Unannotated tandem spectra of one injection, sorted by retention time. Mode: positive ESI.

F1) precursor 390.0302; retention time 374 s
MAIN PEAKS, above 15% of base peak: 352.120	354.118	356.114	388.098
OTHER PEAKS, below 15%: 149.026	225.060	350.112	353.125	355.122	357.121

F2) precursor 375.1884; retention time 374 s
MAIN PEAKS, above 15% of base peak: 117.026	163.086	305.169	308.197	331.107	337.241	356.895	373.113	373.195	373.268

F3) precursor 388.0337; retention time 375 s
MAIN PEAKS, above 15% of base peak: 352.120	354.117
OTHER PEAKS, below 15%: 353.123	355.122	386.063

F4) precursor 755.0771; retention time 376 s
MAIN PEAKS, above 15% of base peak: 352.120	354.119	386.064	388.097	389.099	390.094	391.098	392.090
OTHER PEAKS, below 15%: 384.067	394.090

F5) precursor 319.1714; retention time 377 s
MAIN PEAKS, above 15% of base peak: 100.081	123.082	140.105	147.084	161.132	179.090	207.134	245.164	317.135	317.218

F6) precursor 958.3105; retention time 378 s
MAIN PEAKS, above 15% of base peak: 593.228	625.256	675.308	676.312	677.311	693.321	707.332	709.329	725.343	726.344

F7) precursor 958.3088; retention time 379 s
MAIN PEAKS, above 15% of base peak: 409.204	555.181	593.230	675.308	693.315	707.330	708.332	725.342	726.339	727.342

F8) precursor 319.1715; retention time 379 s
MAIN PEAKS, above 15% of base peak: 125.061	132.089	144.100	153.129	235.889	277.038	301.216	308.100	317.117	317.215

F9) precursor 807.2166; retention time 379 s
MAIN PEAKS, above 15% of base peak: 172.133	216.020	377.173	409.199	460.085	474.165	540.180	572.209	657.228	789.330

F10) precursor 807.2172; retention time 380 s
MAIN PEAKS, above 15% of base peak: 359.162	377.172	378.176	409.197	440.100	492.179	522.177	540.186	554.201	572.210

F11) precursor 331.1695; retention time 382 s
MAIN PEAKS, above 15% of base peak: 109.100	156.989	160.088	171.076	189.042	206.127	207.111	216.165	249.875	329.163

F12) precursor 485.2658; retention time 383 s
MAIN PEAKS, above 15% of base peak: 133.086	177.115	209.116	247.204	291.232	359.205	414.130	448.119	482.057	483.069

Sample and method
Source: Cyanobacteria
Instrument: maXis
Preparation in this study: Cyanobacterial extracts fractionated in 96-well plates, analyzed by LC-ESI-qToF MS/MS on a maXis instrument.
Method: LC-ESI-qToF MS/MS, maXis
Study: Cyanobacteria
